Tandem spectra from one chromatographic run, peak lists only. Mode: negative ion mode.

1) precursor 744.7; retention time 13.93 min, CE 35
254.5 81
280.5 100
282.7 27
316.5 4
364.6 9
378.4 10
424.1 7
464.5 12
470.5 4
540.6 6

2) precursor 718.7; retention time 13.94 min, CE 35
254.5 100
280.5 3
426.4 6
479.8 23
500.6 3
571.7 5
574.6 3
658.5 8
698.8 3
718.9 9

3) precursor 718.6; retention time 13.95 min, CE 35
254.7 100
255.6 3
282.5 3
462.3 5
480.0 4
536.8 3
578.5 3
594.7 4
616.4 3

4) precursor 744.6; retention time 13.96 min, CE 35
254.4 22
280.6 100
281.0 42
414.4 8
418.2 12
498.4 6
560.7 12

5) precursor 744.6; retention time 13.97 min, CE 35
254.3 26
254.7 45
280.7 100
282.7 33
308.6 56
479.8 71
505.6 18
684.8 27
724.9 18
744.2 44

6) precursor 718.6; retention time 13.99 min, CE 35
124.0 3
254.6 100
352.2 3
372.4 3
378.1 4
464.6 3
472.5 6
480.0 5
506.4 4
698.8 9

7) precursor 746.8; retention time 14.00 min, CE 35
254.5 92
282.6 55
373.4 39
410.5 29
412.5 24
442.0 47
452.5 53
542.3 34
646.6 32
746.4 100

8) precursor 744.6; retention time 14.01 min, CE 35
254.6 50
280.6 100
282.6 26
479.7 69
505.8 10
532.4 16
592.6 12
704.5 10
744.2 32
744.9 23

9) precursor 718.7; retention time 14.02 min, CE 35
254.5 100
255.7 5
340.6 7
414.8 9
444.6 8
464.5 14
474.4 6
486.4 10
510.6 6
658.9 6

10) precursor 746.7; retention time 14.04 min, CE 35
254.6 90
280.8 34
282.6 100
454.3 26
479.8 26
480.5 25
507.8 59
522.5 26
540.7 24
686.7 26

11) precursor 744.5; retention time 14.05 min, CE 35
254.7 66
280.5 100
281.4 8
282.6 5
384.4 3
479.7 22
505.8 24
544.6 5
744.3 57

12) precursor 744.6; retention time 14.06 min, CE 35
254.7 100
280.6 86
281.4 11
282.5 11
350.4 14
360.7 5
364.4 7
402.5 54
428.3 7
438.2 14

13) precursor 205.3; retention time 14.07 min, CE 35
116.4 13
120.3 32
136.4 13
144.2 25
154.3 14
160.2 10
161.6 9
164.4 100
176.3 6
184.1 20

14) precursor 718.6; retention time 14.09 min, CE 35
254.6 100
255.5 3
328.4 4
426.6 6
442.8 4
456.8 5
478.6 4
479.8 9
678.7 6
718.3 21

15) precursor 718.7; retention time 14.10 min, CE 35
226.6 5
254.7 100
255.6 6
394.5 13
426.7 7
444.7 5
466.0 6
474.4 5
479.7 6
718.6 26

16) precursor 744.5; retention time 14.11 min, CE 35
254.8 94
280.6 100
281.5 6
282.7 8
446.5 4
474.3 8
479.8 19
644.8 6
704.7 7
744.2 38

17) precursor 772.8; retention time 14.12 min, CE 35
280.7 60
281.7 14
308.6 100
414.3 9
447.5 13
462.4 8
504.5 8
510.5 8
562.5 15
753.0 11

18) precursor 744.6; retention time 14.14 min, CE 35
254.4 47
280.5 100
282.7 36
356.2 6
396.3 5
461.8 8
479.7 33
505.8 11
576.5 8
744.7 14

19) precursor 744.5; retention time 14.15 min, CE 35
254.7 86
280.6 100
282.6 11
308.8 5
369.5 5
479.8 21
564.7 5
578.6 5
598.7 6
744.5 44

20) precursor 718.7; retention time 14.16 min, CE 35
254.7 100
461.8 4
476.4 7
479.8 7
481.5 5
514.5 6
552.3 9
698.6 12
718.5 9
718.9 15

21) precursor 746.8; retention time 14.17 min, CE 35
254.6 100
280.9 13
282.7 39
350.8 12
440.4 10
450.4 11
458.6 13
482.5 11
566.5 11
666.7 14

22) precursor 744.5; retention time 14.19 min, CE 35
254.5 100
280.6 92
281.7 10
282.3 7
333.5 9
368.6 10
384.4 8
404.2 6
440.5 19
450.3 18

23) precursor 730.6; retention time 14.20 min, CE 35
254.7 100
280.7 18
402.6 17
440.6 12
473.8 17
491.8 97
498.2 26
555.0 15
690.6 34
730.6 48

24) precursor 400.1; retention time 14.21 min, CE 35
271.6 21
295.4 17
299.5 43
311.5 25
319.3 19
339.4 100
340.6 21
359.4 71
379.4 48
381.4 24

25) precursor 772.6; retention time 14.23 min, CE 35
254.6 13
280.5 78
281.7 8
282.5 14
308.7 100
436.7 10
461.7 9
488.6 8
507.8 20
772.3 39

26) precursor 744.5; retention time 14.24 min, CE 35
254.5 54
280.7 100
281.7 5
282.4 16
459.7 3
461.8 3
479.7 27
480.4 3
505.7 11
744.3 17

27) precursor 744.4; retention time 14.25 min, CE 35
254.7 13
280.6 100
281.8 9
283.1 10
393.5 8
471.6 5
480.1 22
508.6 5
526.3 7
643.6 4

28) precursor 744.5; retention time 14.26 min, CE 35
254.5 51
280.5 100
282.7 44
308.4 25
384.2 14
479.8 10
500.6 14
505.8 28
724.7 17
744.3 47

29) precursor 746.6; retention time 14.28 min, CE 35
254.7 100
255.8 14
282.6 41
435.6 11
446.2 10
482.4 29
507.8 19
666.8 14
727.0 19
746.7 14

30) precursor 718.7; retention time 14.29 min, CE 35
254.7 100
255.8 7
312.2 6
358.8 6
474.5 7
479.7 11
514.5 6
532.5 10
638.6 7
698.6 7

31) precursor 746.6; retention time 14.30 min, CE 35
254.6 100
282.7 35
298.3 10
310.8 17
320.4 8
388.9 11
474.7 8
507.7 38
626.5 9
746.8 12

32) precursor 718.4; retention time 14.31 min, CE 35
226.6 4
254.5 100
255.5 13
368.5 8
374.5 5
405.4 5
479.8 12
494.3 5
554.4 4
718.4 19

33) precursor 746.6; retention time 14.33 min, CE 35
254.6 100
280.6 17
282.7 60
318.4 9
427.3 8
458.5 11
462.6 12
502.5 8
507.8 11
746.3 25

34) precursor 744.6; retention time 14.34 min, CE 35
254.6 49
280.7 100
281.8 7
282.7 25
438.3 9
480.1 51
505.6 15
518.4 12
580.8 13
744.2 44

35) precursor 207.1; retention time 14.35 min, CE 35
116.1 13
118.3 25
122.3 15
138.5 38
140.4 31
162.4 100
166.3 43
178.8 29
186.4 55
187.1 20

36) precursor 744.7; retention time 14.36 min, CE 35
254.6 40
280.7 100
369.3 30
479.9 75
505.7 19
516.9 26
518.5 17
580.6 19
596.8 14
664.5 15

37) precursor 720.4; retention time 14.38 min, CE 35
255.3 64
338.9 100
347.6 48
357.6 67
448.4 70
487.3 36
515.6 45
600.5 30
639.6 61
659.8 55

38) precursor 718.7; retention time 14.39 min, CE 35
254.6 100
358.4 8
474.4 19
479.9 9
510.6 11
574.6 9
578.5 14
658.5 12
698.7 8
718.9 9

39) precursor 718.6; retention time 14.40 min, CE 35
254.6 100
255.9 8
479.8 36
521.9 6
594.7 7
618.6 6
638.6 8
658.6 7
678.7 6
718.5 29

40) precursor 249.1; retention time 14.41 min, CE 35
112.2 40
136.4 16
154.3 19
164.5 36
176.5 47
180.4 45
182.4 22
188.5 49
204.3 22
228.2 100

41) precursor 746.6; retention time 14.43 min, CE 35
254.6 100
280.5 20
282.7 50
310.6 20
460.4 13
476.4 12
507.6 29
600.7 10
646.7 13
666.7 10

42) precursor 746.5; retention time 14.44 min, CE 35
254.7 100
255.6 29
280.4 17
282.6 68
283.5 8
432.6 7
507.7 12
626.6 11
705.8 6
746.3 51

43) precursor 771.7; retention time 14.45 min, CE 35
280.4 5
281.7 5
309.5 7
323.3 5
384.2 3
487.9 3
506.9 5
507.7 3
519.6 3
771.4 100

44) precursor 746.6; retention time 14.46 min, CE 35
254.7 100
281.4 9
282.6 31
316.5 13
404.3 10
424.6 10
462.5 10
507.8 39
602.8 7
746.5 45

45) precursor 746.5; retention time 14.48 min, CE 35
254.6 100
281.7 8
282.7 23
390.5 19
475.9 13
504.7 10
507.9 17
542.6 8
746.2 24
746.7 10

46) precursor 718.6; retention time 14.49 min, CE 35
254.7 100
255.8 13
328.3 20
390.7 18
400.4 12
406.7 11
442.5 20
450.5 16
474.1 13
538.4 12

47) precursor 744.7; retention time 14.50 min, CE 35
254.4 48
280.7 100
281.6 9
282.6 15
392.4 11
404.4 11
408.5 13
412.5 20
490.3 17
500.4 9

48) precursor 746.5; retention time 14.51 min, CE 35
254.4 100
255.1 28
282.3 20
282.7 17
445.6 23
586.7 11
606.8 17
686.6 8
746.2 10
746.7 11

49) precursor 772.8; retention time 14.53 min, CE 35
280.6 95
282.4 38
308.6 100
316.5 22
324.5 23
336.3 30
440.3 40
505.8 21
507.6 46
508.4 23

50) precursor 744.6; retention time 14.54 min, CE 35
254.6 70
280.6 100
282.7 12
316.5 8
479.9 19
505.8 11
516.7 10
560.6 15
664.9 12
744.5 55

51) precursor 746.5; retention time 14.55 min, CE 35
254.5 100
282.7 85
310.2 16
348.5 16
435.4 19
472.3 17
502.6 21
507.8 57
626.6 19
746.3 69

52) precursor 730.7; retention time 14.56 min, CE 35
254.6 70
402.6 26
465.8 13
473.9 22
486.5 16
491.9 100
504.6 10
526.5 15
710.7 11
730.5 75

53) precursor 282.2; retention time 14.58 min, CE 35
154.7 19
155.3 37
196.5 19
197.4 35
221.4 100
233.4 19
237.4 28
241.4 39
261.4 36
282.2 76

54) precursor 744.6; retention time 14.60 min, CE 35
254.5 37
280.6 100
282.3 84
317.5 17
368.4 13
378.4 11
420.4 11
454.5 11
498.5 46
504.5 11

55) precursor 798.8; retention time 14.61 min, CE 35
308.8 88
336.6 98
352.5 57
466.0 64
486.4 100
532.3 57
592.6 52
594.7 64
655.0 52
738.6 52

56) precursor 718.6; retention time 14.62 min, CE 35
254.7 100
318.6 14
372.2 8
412.2 13
452.4 6
474.5 9
479.8 8
530.4 7
594.3 14
718.7 17

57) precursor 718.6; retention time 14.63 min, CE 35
254.6 100
310.2 5
388.4 4
414.6 5
476.5 5
479.7 18
482.4 5
658.5 6
678.6 6
718.2 11

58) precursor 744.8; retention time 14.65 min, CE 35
254.5 70
280.6 100
282.7 46
338.4 15
356.6 22
479.9 15
520.4 18
560.6 19
624.6 23
724.9 16

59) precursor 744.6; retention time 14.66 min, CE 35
254.6 89
280.7 100
282.5 42
308.6 15
446.2 19
461.9 14
479.8 26
480.7 12
494.6 13
744.2 69

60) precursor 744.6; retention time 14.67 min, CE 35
254.7 49
280.7 100
282.7 8
400.3 9
402.0 7
466.6 21
479.7 34
505.7 13
620.6 9
744.7 14

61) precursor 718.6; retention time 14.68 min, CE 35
254.5 100
256.0 6
336.6 4
445.4 5
472.5 16
479.7 12
514.6 9
610.7 5
614.6 6
618.7 5

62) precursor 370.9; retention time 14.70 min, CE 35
226.3 20
238.3 15
246.4 18
262.5 18
266.5 34
302.4 15
304.4 14
310.4 77
330.5 77
350.4 100

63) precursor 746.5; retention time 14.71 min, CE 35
254.5 100
255.2 29
256.7 10
282.6 84
354.1 28
396.2 8
462.4 10
560.5 15
686.8 13
746.3 32

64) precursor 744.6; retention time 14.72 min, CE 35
254.6 92
280.7 100
282.7 27
341.4 15
478.4 28
479.8 43
505.8 10
514.4 16
520.6 22
644.5 10

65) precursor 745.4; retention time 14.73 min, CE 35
254.7 100
280.6 39
281.7 41
308.4 32
339.4 32
392.6 55
418.8 27
481.0 34
514.4 32
745.1 95

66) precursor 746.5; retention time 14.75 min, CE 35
254.6 100
326.5 7
414.1 16
438.5 6
462.5 15
472.6 9
507.6 11
626.7 7
666.8 21
746.4 19

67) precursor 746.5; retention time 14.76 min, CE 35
254.6 100
255.2 15
282.6 39
328.5 8
382.6 18
406.3 7
482.8 8
507.7 12
706.4 10
746.3 38

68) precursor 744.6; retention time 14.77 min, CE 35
254.6 74
280.6 90
281.5 32
372.6 25
479.8 100
496.4 27
505.9 27
554.6 44
744.2 90
744.7 36

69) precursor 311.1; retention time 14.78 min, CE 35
164.3 30
166.4 40
178.6 46
206.4 62
222.4 49
230.3 27
242.4 59
250.4 80
270.3 71
290.2 100

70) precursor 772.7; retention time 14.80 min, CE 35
254.6 8
280.6 100
282.7 40
308.6 66
310.6 13
340.6 6
410.2 9
418.4 12
428.5 13
492.4 9

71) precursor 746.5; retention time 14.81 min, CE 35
254.5 100
255.6 21
282.6 32
479.9 20
502.6 17
507.8 33
520.2 15
626.7 31
726.6 14
746.2 25

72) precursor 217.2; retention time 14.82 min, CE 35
128.1 40
144.1 29
148.3 16
152.4 33
154.3 26
156.3 100
156.7 44
171.4 48
196.4 100
198.6 21

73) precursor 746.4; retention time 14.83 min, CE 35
254.7 100
280.6 16
281.5 7
282.9 35
408.5 9
463.8 7
479.7 14
507.8 17
512.6 15
746.2 56

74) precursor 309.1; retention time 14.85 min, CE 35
180.6 15
204.4 100
209.0 15
216.2 26
222.5 12
224.4 52
228.2 14
240.4 8
248.4 28
268.3 31

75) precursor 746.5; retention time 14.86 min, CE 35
254.7 100
282.7 63
310.5 26
334.7 14
451.3 12
507.9 37
524.5 15
646.6 15
660.6 20
746.2 36

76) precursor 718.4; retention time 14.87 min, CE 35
254.6 100
281.5 9
304.5 8
322.7 9
461.8 7
479.8 13
534.5 5
538.6 9
558.5 5
718.2 18

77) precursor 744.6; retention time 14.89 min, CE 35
254.7 68
280.6 100
282.7 17
340.4 12
461.3 10
464.5 8
479.8 28
596.3 9
684.6 9
744.3 63

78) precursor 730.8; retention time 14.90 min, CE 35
254.7 88
402.6 41
466.6 92
475.5 37
486.5 35
491.8 100
496.3 73
502.4 47
545.2 49
730.6 41

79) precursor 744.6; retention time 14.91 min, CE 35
254.5 67
280.6 100
282.4 19
369.4 8
462.3 8
479.9 9
505.7 13
540.5 8
724.8 9
744.4 54

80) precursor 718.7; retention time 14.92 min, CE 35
254.6 100
255.6 8
461.6 11
512.3 18
530.6 10
574.5 12
598.5 13
658.5 9
698.7 10
718.4 59

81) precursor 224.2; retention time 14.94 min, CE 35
138.3 100
151.4 17
155.4 16
156.1 21
161.1 16
163.3 55
179.4 21
183.3 38
196.8 31
203.6 35

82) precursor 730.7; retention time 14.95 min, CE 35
254.6 94
336.3 32
402.5 47
442.3 22
472.5 19
473.9 55
491.8 100
546.5 16
650.6 49
730.5 91

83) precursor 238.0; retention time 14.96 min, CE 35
111.1 29
134.5 24
139.5 15
149.4 39
169.3 46
177.2 95
189.6 12
195.0 22
197.4 76
217.3 100

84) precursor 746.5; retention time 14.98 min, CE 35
254.6 100
282.7 49
358.3 14
434.4 21
450.5 16
502.4 18
507.8 16
508.3 21
606.6 16
746.2 63

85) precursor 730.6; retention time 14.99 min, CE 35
254.5 27
416.7 27
465.8 14
474.0 21
491.8 100
516.4 17
630.4 23
670.7 15
710.7 17
730.4 40

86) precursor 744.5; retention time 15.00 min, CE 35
254.5 50
280.7 100
282.3 7
308.6 12
320.5 21
477.7 10
479.8 27
506.2 8
704.5 12
744.4 78

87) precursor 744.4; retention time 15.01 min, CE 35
254.6 77
280.7 100
282.4 26
408.4 8
441.4 11
479.7 24
502.4 8
505.8 14
538.7 10
744.2 31

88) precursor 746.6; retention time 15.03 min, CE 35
254.5 100
282.6 42
302.3 44
350.2 17
354.5 58
372.3 17
430.3 6
458.0 25
482.4 14
550.5 11

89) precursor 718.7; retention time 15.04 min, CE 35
254.5 100
282.7 6
334.7 5
350.6 6
411.1 12
472.4 8
532.6 7
564.6 6
698.8 11
718.4 18

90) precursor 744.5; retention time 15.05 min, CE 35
254.6 48
280.6 100
281.5 12
416.6 11
479.6 18
505.8 41
519.6 13
520.5 12
531.6 11
744.4 54

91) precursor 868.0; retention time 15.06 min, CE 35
306.4 64
331.6 29
357.6 50
360.6 54
473.5 71
491.7 32
569.2 54
687.6 100
807.5 32
868.0 46

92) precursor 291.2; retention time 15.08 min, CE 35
166.5 26
186.3 91
204.4 29
206.2 26
210.6 18
218.4 11
230.1 18
250.4 35
262.5 100
270.3 36

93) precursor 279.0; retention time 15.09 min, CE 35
162.2 16
168.4 20
174.4 20
194.6 29
198.4 20
218.4 35
230.4 20
232.7 24
238.4 66
258.3 100

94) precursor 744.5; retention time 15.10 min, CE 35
254.5 61
280.6 100
282.7 9
308.7 9
415.5 6
479.8 20
499.1 9
500.5 7
506.1 15
744.1 55

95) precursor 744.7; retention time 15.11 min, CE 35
254.6 52
280.6 100
282.5 16
454.3 22
466.6 23
500.5 22
560.6 20
580.4 19
724.9 21
744.4 66

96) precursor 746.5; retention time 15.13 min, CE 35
254.7 100
282.4 34
302.1 25
350.6 16
392.2 18
430.5 45
474.6 16
482.5 21
502.5 14
586.5 19

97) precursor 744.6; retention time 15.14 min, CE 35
254.6 100
280.6 97
282.8 34
434.9 15
479.8 29
540.7 13
624.8 17
644.5 13
684.9 13
744.6 18

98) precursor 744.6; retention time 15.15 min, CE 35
255.2 14
280.6 100
282.5 14
308.7 15
310.4 9
339.8 9
505.8 16
704.8 18
724.5 12
744.2 38

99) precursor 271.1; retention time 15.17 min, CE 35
122.4 48
154.3 35
164.2 23
182.4 36
186.4 94
204.1 25
206.2 34
210.3 43
230.4 100
250.2 59

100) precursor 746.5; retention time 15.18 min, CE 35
254.7 100
280.6 16
282.1 11
282.7 23
300.4 11
326.7 14
418.4 13
424.5 12
507.8 20
746.4 33

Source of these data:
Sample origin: Mus musculus
Instrument: ABI Sciex 5500 QTrap
This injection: genotype: Gpx4 knockout; time: embryonic day 18.5; material: embryonic eye lens; method: EMS with IDA, negative mode, C18; chromatography: Reversed phase; Thermo Accucore C18 (100 x 4.6mm, 2um); sample source: Eye lens tissue
Title: Deficiency in glutathione peroxidase 4 (GPX4) results in abnormal lens development and newborn cataract
